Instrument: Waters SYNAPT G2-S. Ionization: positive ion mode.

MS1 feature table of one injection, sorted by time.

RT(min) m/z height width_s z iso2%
12.65 228.266 2.5e2 4 - -
12.65 336.128 2.3e2 4 - -
12.65 165.084 2.3e2 3 - -
12.66 457.283 5.5e2 4 - -
12.66 391.225 5.1e2 8 - -
12.66 221.148 4.9e2 5 - -
12.66 997.642 3.8e2 5 - -
12.66 285.091 3.5e2 9 - -
12.66 363.312 3.1e2 4 - -
12.66 489.367 3.0e2 12 - -
12.66 339.345 2.6e2 7 - -
12.66 255.228 2.4e2 8 - -
12.67 350.260 3.4e2 2 - -
12.67 513.393 3.2e2 4 - -
12.67 790.618 2.7e2 6 - -
12.67 146.990 2.6e2 9 - -
12.67 528.394 2.5e2 7 - -
12.67 152.075 2.4e2 5 - -
12.67 225.107 3.3e2 22 - -
12.67 503.388 3.1e2 3 - -
12.67 102.947 2.8e2 12 - -
12.67 264.076 2.8e2 6 - -
12.67 177.121 2.7e2 14 - -
12.67 746.581 2.5e2 3 - -
12.68 228.263 5.5e2 3 - -
12.68 421.236 4.6e2 11 - -
12.68 996.642 4.4e2 5 - -
12.68 321.238 3.4e2 19 - -
12.68 286.216 3.3e2 5 - -
12.68 902.727 3.1e2 26 - -
12.68 719.537 2.7e2 2 - -
12.68 465.264 2.6e2 5 - -
12.68 193.138 2.6e2 3 - -
12.68 786.655 2.4e2 4 - -
12.68 504.883 2.4e2 2 - -
12.68 613.075 4.3e2 2 - -
12.68 953.621 4.3e2 5 - -
12.68 109.093 3.6e2 4 - -
12.68 865.550 2.8e2 3 - -
12.68 848.546 2.8e2 3 - -
12.68 211.139 2.4e2 3 - -
12.68 191.085 2.3e2 4 - -
12.70 840.316 3.5e2 2 - -
12.70 804.517 2.3e2 5 - -
12.70 592.141 5.3e2 24 - -
12.70 282.277 4.4e2 12 - -
12.70 528.409 4.3e2 7 - -
12.70 429.347 4.0e2 4 - -
12.70 527.918 4.0e2 4 - -
12.70 571.443 3.9e2 4 - -
12.70 123.058 3.4e2 9 - -
12.70 747.584 3.3e2 11 - -
12.70 133.078 3.3e2 13 - -
12.70 285.239 3.2e2 15 - -
12.70 677.486 3.2e2 2 - -
12.70 684.588 3.0e2 8 - -
12.70 752.613 2.3e2 5 - -
12.71 928.724 2.4e2 4 - -
12.71 691.511 5.3e2 11 - -
12.71 737.580 4.8e2 11 - -
12.71 363.253 4.0e2 7 - -
12.71 610.200 4.0e2 6 - -
12.71 506.196 3.1e2 9 - -
12.71 513.396 3.1e2 5 - -
12.71 295.199 3.1e2 4 - -
12.71 429.092 3.0e2 4 - -
12.71 181.138 2.4e2 2 - -
12.71 132.048 2.3e2 5 - -
12.72 615.498 4.0e2 4 - -
12.72 885.747 3.7e2 11 - -
12.72 229.136 3.5e2 5 - -
12.72 301.140 3.1e2 10 - -
12.72 215.884 2.8e2 11 - -
12.73 284.234 5.1e2 52 - -
12.73 551.443 3.8e2 6 - -
12.73 521.393 3.4e2 32 - -
12.73 273.164 3.2e2 23 - -
12.73 233.148 3.0e2 10 - -
12.73 361.234 2.8e2 12 - -
12.73 451.179 2.7e2 10 - -
12.73 241.116 2.6e2 7 - -
12.73 113.064 2.4e2 7 - -
12.73 818.386 4.6e2 12 - -
12.73 702.557 3.7e2 8 - -
12.73 663.442 3.7e2 11 - -
12.73 399.329 3.4e2 7 - -
12.73 206.134 3.4e2 14 - -
12.73 551.335 3.3e2 5 - -
12.73 635.393 2.3e2 6 - -
12.74 414.433 4.6e2 4 - -
12.74 483.376 4.5e2 9 - -
12.74 730.515 3.3e2 4 - -
12.74 245.222 3.0e2 7 - -
12.74 327.199 2.8e2 8 - -
12.77 848.660 5.6e2 4 - -
12.77 804.627 5.0e2 5 - -
12.77 666.656 4.9e2 31 - -
12.77 484.261 4.5e2 24 - -
12.77 312.326 4.0e2 5 - -
12.77 243.131 3.1e2 4 - -
12.77 467.233 3.0e2 11 - -
12.77 99.961 3.0e2 8 - -
12.77 125.063 2.9e2 8 - -
12.77 154.090 2.8e2 5 - -
12.77 97.961 2.6e2 11 - -
12.78 686.489 4.2e2 7 - -
12.78 532.394 3.6e2 18 - -
12.78 518.896 3.5e2 7 - -
12.78 491.382 3.1e2 5 - -
12.78 165.069 3.1e2 21 - -
12.78 357.236 3.0e2 6 - -
12.78 265.157 3.0e2 5 - -
12.78 305.245 2.9e2 10 - -
12.78 197.122 2.4e2 11 - -
12.78 445.124 2.4e2 7 - -
12.79 192.153 3.5e2 39 - -
12.79 325.175 3.0e2 3 - -
12.79 352.340 2.7e2 4 - -
12.80 919.734 4.3e2 15 - -
12.80 215.099 3.3e2 8 - -
12.80 405.266 3.1e2 3 - -
12.80 113.052 3.1e2 12 - -
12.80 208.150 2.7e2 5 - -
12.80 206.097 2.6e2 4 - -
12.81 499.347 3.7e2 5 - -
12.81 233.069 3.6e2 11 - -
12.81 133.078 2.9e2 6 - -
12.81 193.102 2.8e2 10 - -
12.81 491.291 2.4e2 8 - -
12.81 171.131 2.3e2 5 - -
12.82 250.173 4.4e2 13 - -
12.82 596.485 3.8e2 12 - -
12.82 804.636 3.6e2 2 - -
12.82 576.422 2.6e2 7 - -
12.82 932.799 2.4e2 8 - -
12.82 161.088 2.3e2 7 - -
12.83 457.294 5.2e2 6 - -
12.83 621.406 4.1e2 6 - -
12.83 598.433 3.9e2 11 - -
12.83 167.085 3.3e2 7 - -
12.83 115.956 5.3e2 32 - -
12.83 600.381 4.9e2 3 - -
12.83 200.139 3.9e2 14 - -
12.83 337.105 3.3e2 3 - -
12.83 930.735 3.3e2 16 - -
12.83 241.064 2.7e2 8 - -
12.84 283.260 5.7e2 42 - -
12.84 665.027 5.6e2 8 - -
12.84 469.364 3.8e2 4 - -
12.84 361.233 3.5e2 4 - -
12.84 419.322 3.3e2 4 - -
12.84 128.111 2.7e2 8 - -
12.84 140.985 2.7e2 6 - -
12.85 760.601 6.1e2 13 - -
12.85 847.439 5.4e2 6 1 -
12.85 219.130 4.3e2 3 - -
12.85 577.375 4.2e2 4 - -
12.85 599.433 3.7e2 4 - -
12.85 199.175 2.7e2 11 - -
12.85 164.075 2.6e2 8 - -
12.85 315.179 2.4e2 5 - -
12.86 709.584 5.2e2 13 - -
12.86 338.305 5.0e2 4 - -
12.86 215.884 3.1e2 4 - -
12.86 804.628 2.9e2 4 - -
12.86 705.529 2.7e2 3 - -
12.86 302.078 2.5e2 2 - -
12.87 825.458 3.1e2 4 - -
12.87 181.138 3.1e2 5 - -
12.88 505.398 4.8e2 10 2 -
12.88 373.126 3.3e2 3 - -
12.88 152.075 2.8e2 11 - -
12.88 356.072 2.6e2 7 - -
12.88 281.097 5.2e2 7 - -
12.88 761.599 4.2e2 14 - -
12.88 99.961 4.0e2 37 - -
12.88 703.565 3.8e2 4 - -
12.88 351.101 3.8e2 10 - -
12.88 179.086 3.6e2 21 - -
12.88 594.390 3.5e2 4 - -
12.88 659.496 3.4e2 34 - -
12.88 200.087 3.4e2 9 - -
12.88 611.197 3.4e2 5 - -
12.88 482.375 3.3e2 18 - -
12.88 83.052 3.2e2 3 - -
12.88 678.493 3.0e2 4 - -
12.88 521.397 2.9e2 7 - -
12.88 143.952 2.6e2 16 - -
12.88 257.222 2.5e2 4 - -
12.89 171.142 4.2e2 24 - -
12.89 247.163 2.8e2 8 - -
12.89 322.179 2.4e2 3 - -
12.90 508.380 6.0e2 30 1 -
12.90 298.242 5.3e2 3 - -
12.90 823.336 4.5e2 5 - -
12.90 663.463 3.8e2 3 - -
12.90 719.546 3.6e2 14 - -
12.90 521.391 3.6e2 8 - -
12.90 490.221 3.6e2 13 - -
12.90 496.883 3.5e2 8 - -
12.90 113.063 3.3e2 30 - -
12.90 528.400 3.3e2 17 - -
12.90 263.233 3.2e2 27 - -
12.90 551.516 3.0e2 11 - -
12.90 358.244 3.0e2 4 - -
12.90 295.200 3.0e2 15 - -
12.90 228.199 2.9e2 5 - -
12.90 577.423 2.9e2 4 - -
12.90 339.344 2.8e2 10 - -
12.90 413.270 6.0e2 15 - -
12.90 658.490 5.2e2 15 - -
12.90 904.760 4.7e2 3 - -
12.90 227.099 3.9e2 12 - -
12.90 521.355 3.1e2 22 - -
12.90 128.111 3.0e2 9 - -
12.90 183.107 3.0e2 2 - -
12.90 354.284 3.0e2 14 - -
12.90 132.048 2.7e2 2 - -
12.90 399.330 2.5e2 8 - -
12.90 489.368 2.4e2 4 - -
12.91 776.598 4.8e2 5 - -
12.91 415.324 3.3e2 3 - -
12.91 656.475 3.2e2 2 - -
12.91 158.089 3.1e2 5 - -
12.91 948.768 3.0e2 4 - -
12.91 441.327 3.0e2 4 - -
12.91 350.254 2.9e2 14 - -
12.91 880.790 2.9e2 14 - -
12.91 615.464 2.6e2 6 - -
12.91 255.207 2.5e2 3 - -
12.92 233.070 4.9e2 9 - -
12.92 206.132 2.8e2 2 - -
12.92 523.482 2.6e2 11 - -
12.92 176.096 2.3e2 4 - -
12.92 425.328 2.3e2 3 - -
12.92 326.214 4.5e2 11 - -
12.92 717.578 4.3e2 7 - -
12.92 526.440 3.8e2 9 - -
12.92 285.091 3.5e2 10 - -
12.92 521.327 3.1e2 5 - -
12.92 159.059 2.9e2 7 - -
12.92 536.262 2.9e2 8 - -
12.92 286.217 2.7e2 8 - -
12.93 614.457 4.9e2 7 - -
12.93 510.376 3.8e2 8 - -
12.93 273.163 3.6e2 8 - -
12.93 182.955 3.6e2 37 - -
12.93 752.611 3.2e2 3 - -
12.93 761.610 2.5e2 10 - -
12.93 150.081 2.4e2 6 - -
12.94 692.514 5.6e2 18 - -
12.94 705.522 4.0e2 5 - -
12.94 169.138 3.6e2 7 - -
12.94 550.361 3.2e2 4 - -
12.94 427.284 3.1e2 7 - -
12.94 864.725 2.8e2 7 - -
12.94 677.486 2.8e2 6 - -
12.94 397.272 2.8e2 8 - -
12.94 177.120 2.6e2 6 - -
12.94 662.463 2.4e2 5 - -
12.95 494.364 4.3e2 10 - -
12.95 511.374 4.2e2 9 - -
12.95 146.064 3.8e2 9 - -
12.95 444.339 3.7e2 20 - -
12.95 191.085 3.7e2 7 - -
12.95 832.667 3.2e2 5 - -
12.95 661.484 3.1e2 10 - -
12.95 229.137 2.9e2 13 - -
12.95 135.072 2.8e2 11 - -
12.95 365.137 2.7e2 9 - -
12.95 662.477 2.4e2 8 - -
12.96 243.879 4.3e2 7 - -
12.96 102.946 3.9e2 24 - -
12.96 305.243 3.2e2 6 - -
12.96 848.542 2.8e2 4 - -
12.96 612.448 2.4e2 5 - -
12.97 483.384 5.1e2 7 - -
12.97 365.206 4.4e2 20 - -
12.97 271.149 3.6e2 25 - -
12.97 509.380 3.3e2 7 - -
12.97 615.470 3.1e2 10 - -
12.97 193.139 3.0e2 9 - -
12.97 409.274 2.9e2 11 - -
12.97 373.186 2.9e2 5 - -
12.97 113.956 2.8e2 13 - -
12.97 570.469 2.8e2 7 - -
12.97 137.956 2.7e2 6 - -
12.97 405.265 2.7e2 20 - -
12.97 747.582 2.7e2 9 - -
13.00 327.076 4.0e2 6 - -
13.00 474.870 3.2e2 8 - -
13.00 206.098 2.8e2 10 - -
13.00 385.351 2.8e2 7 - -
13.00 822.680 2.6e2 10 - -
13.00 216.119 2.5e2 10 - -
13.00 175.126 2.5e2 9 - -
13.01 123.084 6.0e2 11 - -
13.01 413.292 3.1e2 21 - -
13.01 138.058 3.0e2 5 - -
13.03 167.086 3.7e2 15 - -
13.03 328.266 2.8e2 20 - -
13.04 218.149 4.7e2 15 - -
13.04 108.047 3.4e2 9 - -
13.04 678.493 3.1e2 7 - -
13.04 530.380 3.0e2 7 - -
13.04 666.033 3.0e2 7 - -
13.04 396.212 3.0e2 5 - -
13.04 510.385 2.5e2 16 - -
13.06 121.068 4.2e2 10 - -
13.06 326.214 4.2e2 17 - -
13.06 519.414 3.6e2 14 - -
13.06 85.068 3.6e2 13 - -
13.06 705.534 3.2e2 7 - -
13.06 482.412 2.8e2 10 - -
13.06 623.401 2.6e2 9 - -
13.06 137.084 2.4e2 12 - -
13.06 97.961 2.4e2 4 - -
13.06 677.499 2.4e2 6 - -
13.06 245.145 2.3e2 7 - -
13.07 505.196 4.9e2 9 - -
13.07 534.355 4.2e2 5 - -
13.07 656.518 3.4e2 24 - -
13.07 229.116 3.4e2 12 - -
13.07 125.063 3.1e2 28 - -
13.07 510.900 2.9e2 17 - -
13.07 788.623 2.8e2 8 - -
13.07 179.056 2.6e2 8 - -
13.07 703.511 2.3e2 7 - -
13.08 489.326 5.0e2 6 - -
13.08 752.613 4.4e2 19 - -
13.10 473.351 5.3e2 4 - -
13.10 165.984 4.1e2 29 - -
13.10 864.723 3.3e2 10 - -
13.10 810.622 2.5e2 5 - -
13.12 228.263 5.5e2 13 - -
13.12 239.145 4.7e2 8 - -
13.12 217.100 4.5e2 13 - -
13.12 435.203 3.4e2 27 - -
13.12 483.373 3.1e2 17 - -
13.12 482.415 3.1e2 10 - -
13.12 579.369 2.5e2 9 - -
13.13 606.985 4.9e2 9 - -
13.13 864.732 3.6e2 8 - -
13.13 152.074 3.2e2 41 - -
13.13 203.124 3.0e2 7 - -
13.13 191.086 2.9e2 11 - -
13.13 532.390 2.7e2 8 - -
13.13 427.283 2.4e2 7 - -
13.15 193.101 4.2e2 16 - -
13.15 191.123 4.0e2 28 - -
13.15 719.542 3.9e2 11 - -
13.15 774.620 3.5e2 26 - -
13.15 183.107 3.2e2 21 - -
13.15 731.602 3.1e2 16 - -
13.15 577.422 2.8e2 8 - -
13.15 744.604 2.7e2 9 - -
13.15 469.333 2.4e2 12 - -
13.19 453.790 4.9e2 21 - -
13.19 640.551 4.7e2 17 - -
13.19 123.059 4.5e2 14 - -
13.19 203.099 4.2e2 21 - -
13.19 747.575 3.0e2 10 - -
13.19 702.519 3.0e2 17 - -
13.19 126.059 2.8e2 17 - -
13.19 97.960 2.8e2 7 - -
13.21 606.487 6.1e2 20 - -
13.21 419.319 4.2e2 13 - -
13.21 305.244 2.9e2 15 - -
13.21 341.361 2.4e2 7 - -
13.21 686.569 4.5e2 11 - -
13.21 552.646 3.9e2 23 - -
13.21 366.373 3.0e2 9 - -
13.21 312.327 2.7e2 9 - -
13.21 399.328 2.7e2 13 - -
13.21 139.079 2.6e2 8 - -
13.23 537.406 4.3e2 20 - -
13.23 327.078 4.3e2 17 - -
13.23 617.470 3.5e2 7 - -
13.23 181.138 3.1e2 8 - -
13.23 455.319 2.7e2 9 - -
13.23 95.078 2.7e2 7 - -
13.23 526.441 2.3e2 12 - -
13.24 700.578 4.5e2 5 - -
13.24 499.345 3.8e2 10 - -
13.24 227.099 3.5e2 16 - -
13.24 169.137 3.3e2 17 - -
13.24 268.088 2.9e2 5 - -
13.25 738.581 5.6e2 12 - -
13.25 606.979 4.1e2 6 2 -
13.25 731.586 3.6e2 6 - -
13.25 705.509 3.6e2 8 - -
13.25 661.515 3.4e2 8 - -
13.25 585.369 3.2e2 12 - -
13.25 409.273 3.0e2 3 - -
13.25 256.125 2.8e2 6 - -
13.25 989.448 2.5e2 3 - -
13.25 643.386 2.4e2 14 - -
13.25 445.124 2.3e2 21 - -
13.27 326.216 3.6e2 5 - -
13.27 165.063 3.4e2 4 - -
